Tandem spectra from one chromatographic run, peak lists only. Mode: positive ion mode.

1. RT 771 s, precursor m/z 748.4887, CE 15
dominant | 141.827, 147.101, 391.231, 431.755, 453.092, 488.016, 495.796, 503.441, 518.319, 549.328, 574.395, 657.802, 670.758, 695.846, 702.437, 725.947, 728.261, 734.807

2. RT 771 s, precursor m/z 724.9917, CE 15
dominant | 87.041, 260.161, 380.733, 449.294, 454.073, 487.327, 496.440, 548.010, 550.987, 580.338, 604.383, 607.872, 646.018, 684.762, 685.431, 688.924, 690.743, 692.931

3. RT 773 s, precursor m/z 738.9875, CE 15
dominant | 89.060, 280.175, 303.204, 387.742, 404.245, 453.771, 505.312, 528.649, 577.333, 591.380, 624.419, 651.405, 669.130, 676.756, 684.763, 714.139, 716.466, 729.127

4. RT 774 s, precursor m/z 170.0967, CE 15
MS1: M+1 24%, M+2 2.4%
dominant | 132.083, 158.099, 170.099
intermediate | 92.053, 93.056, 117.056, 131.074, 143.090, 145.066, 145.076, 157.090, 168.077, 168.083

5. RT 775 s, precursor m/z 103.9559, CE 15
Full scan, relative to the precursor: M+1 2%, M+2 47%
dominant | 50.645, 54.672, 55.885, 59.429, 61.032, 61.940, 63.267, 63.395, 73.647, 80.733, 82.071, 84.496, 87.317, 87.854, 90.720, 92.572, 93.718, 97.453

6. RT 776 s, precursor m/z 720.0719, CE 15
dominant | 133.084, 177.110, 200.781, 219.797, 375.185, 380.760, 467.065, 490.051, 516.227, 585.378, 599.013, 626.114, 656.142, 659.944, 660.391, 706.429, 708.833, 711.546

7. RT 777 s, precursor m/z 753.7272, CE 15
dominant | 89.061, 177.109, 184.073, 249.170, 479.953, 491.034, 554.346, 563.713, 588.357, 603.012, 632.919, 637.709, 641.913, 646.359, 660.729, 678.762, 689.576, 696.169

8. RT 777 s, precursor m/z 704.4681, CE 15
dominant | 172.107, 225.064, 238.151, 514.680, 518.331, 530.332, 554.952, 580.322, 598.879, 611.211, 625.727, 637.906, 644.381, 674.799, 680.909, 685.193, 691.676, 695.079

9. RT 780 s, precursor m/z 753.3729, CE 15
dominant | 89.061, 173.101, 245.153, 267.156, 360.709, 395.950, 433.272, 488.329, 552.353, 559.096, 616.220, 651.395, 667.817, 685.082, 697.432, 707.480, 738.634, 739.030

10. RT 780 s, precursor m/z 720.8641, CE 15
dominant | 123.091, 165.105, 219.800, 223.808, 248.033, 314.193, 374.732, 433.764, 434.756, 478.107, 512.819, 525.324, 555.647, 603.865, 610.118, 651.408, 658.899, 677.422

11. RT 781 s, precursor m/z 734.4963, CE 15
dominant | 89.060, 133.086, 135.005, 158.966, 351.705, 380.231, 380.739, 402.747, 476.541, 545.356, 584.355, 622.130, 631.707, 639.654, 649.063, 665.395, 673.505, 711.218

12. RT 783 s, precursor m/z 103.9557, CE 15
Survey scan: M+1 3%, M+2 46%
dominant | 54.083, 61.891, 67.005, 67.100, 70.048, 78.891, 81.102, 87.981, 90.994, 95.867, 96.072
intermediate | 55.955, 58.919, 75.094, 99.110

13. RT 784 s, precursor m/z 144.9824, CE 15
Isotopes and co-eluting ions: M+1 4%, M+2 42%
dominant | 103.956, 105.955, 111.932, 117.963
intermediate | 116.926, 131.075

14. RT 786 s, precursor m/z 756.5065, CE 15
dominant | 89.062, 109.076, 125.003, 184.076, 224.130, 389.675, 416.751, 466.942, 501.310, 529.320, 567.042, 568.004, 614.395, 642.386, 680.410, 699.438, 744.782, 754.813

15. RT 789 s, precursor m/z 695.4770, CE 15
dominant | 102.066, 145.125, 151.085, 186.122, 417.258, 431.264, 496.310, 515.274, 547.356, 564.658, 567.360, 599.880, 609.390, 625.296, 648.995, 661.653, 666.804, 688.681

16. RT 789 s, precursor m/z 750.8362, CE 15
dominant | 89.058, 177.110, 401.248, 417.299, 441.770, 478.251, 530.330, 587.868, 595.753, 606.807, 644.391, 651.392, 654.882, 656.813, 716.305, 719.866, 729.101, 740.249

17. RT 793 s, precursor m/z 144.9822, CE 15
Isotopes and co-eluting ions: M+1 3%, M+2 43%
dominant | 103.955
intermediate | 103.950, 105.954, 115.054, 131.060

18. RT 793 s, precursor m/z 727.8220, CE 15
dominant | 177.112, 257.139, 404.740, 441.063, 456.779, 461.287, 541.569, 576.672, 577.355, 591.378, 598.707, 643.402, 660.742, 680.686, 681.413, 689.658, 699.424, 704.088

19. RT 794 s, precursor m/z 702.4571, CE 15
dominant | 154.110, 226.949, 237.157, 245.155, 447.257, 502.301, 579.370, 582.598, 597.697, 603.058, 610.730, 619.378, 635.415, 636.384, 648.285, 656.760, 673.418, 700.442

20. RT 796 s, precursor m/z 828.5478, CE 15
dominant | 645.484, 646.483, 828.546
intermediate | 506.698, 623.498, 647.492, 769.468, 769.487, 770.474, 770.490, 799.903
minor | 79.052, 523.487, 623.221, 753.821, 796.717, 798.250, 808.933

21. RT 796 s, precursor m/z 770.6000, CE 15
dominant | 435.711, 450.937, 492.805, 538.905, 544.645, 600.522, 607.371, 641.539, 649.744, 656.391, 689.227, 700.239, 731.055, 745.020, 751.040, 758.792, 760.145, 768.781

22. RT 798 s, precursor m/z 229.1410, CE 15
dominant | 80.050, 93.069, 121.076, 132.094, 146.072, 148.087, 149.079, 155.071, 159.090, 169.957, 171.080, 189.116, 190.116, 191.124, 198.090, 213.115, 214.120
intermediate | 197.094

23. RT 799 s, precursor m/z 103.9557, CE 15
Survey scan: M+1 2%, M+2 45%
dominant | 52.987, 53.920, 60.991, 61.086, 68.967, 72.071, 74.875, 75.072, 77.933, 78.940, 83.035, 84.894, 92.036, 99.884

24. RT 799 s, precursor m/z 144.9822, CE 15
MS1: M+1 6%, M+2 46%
dominant | 62.929, 103.955, 104.962, 105.951
intermediate | 66.031, 105.956, 105.969, 106.899, 121.073, 121.967

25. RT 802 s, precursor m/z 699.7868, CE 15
dominant | 90.977, 122.924, 133.087, 446.279, 447.471, 503.982, 510.076, 529.659, 555.837, 559.851, 563.554, 599.375, 669.419, 674.915, 676.105, 683.378, 690.154, 692.310

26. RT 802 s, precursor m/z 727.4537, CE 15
dominant | 387.236, 496.018, 555.347, 567.354, 605.977, 655.559, 664.855, 679.424, 693.725, 696.317, 708.075, 709.999, 713.947, 714.337, 718.108, 718.869, 721.180, 721.978

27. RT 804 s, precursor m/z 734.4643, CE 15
dominant | 90.977, 106.951, 122.924, 242.925, 258.898, 394.872, 589.352, 615.374, 632.374, 701.763, 707.393, 714.433, 715.452, 716.334, 717.926, 719.854, 721.149, 734.469

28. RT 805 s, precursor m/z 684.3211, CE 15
dominant | 89.059, 482.289, 489.306, 508.815, 525.315, 584.747, 605.389, 607.381, 610.968, 647.578, 648.703, 669.305, 669.427, 674.746, 677.420, 678.724, 678.813, 680.424

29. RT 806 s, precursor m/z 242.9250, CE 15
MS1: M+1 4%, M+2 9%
dominant | 107.062, 119.058, 124.086, 146.081, 147.078, 157.077, 160.087, 161.098, 163.122, 166.066, 188.118, 189.228, 192.111, 199.968, 202.135, 203.102, 203.130, 216.150

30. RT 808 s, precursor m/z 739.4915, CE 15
dominant | 87.046, 89.060, 117.019, 197.075, 353.385, 389.899, 403.206, 517.047, 526.167, 558.146, 636.348, 659.041, 666.021, 692.477, 720.515, 722.460, 723.225, 736.984

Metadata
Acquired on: Waters SYNAPT G2-S
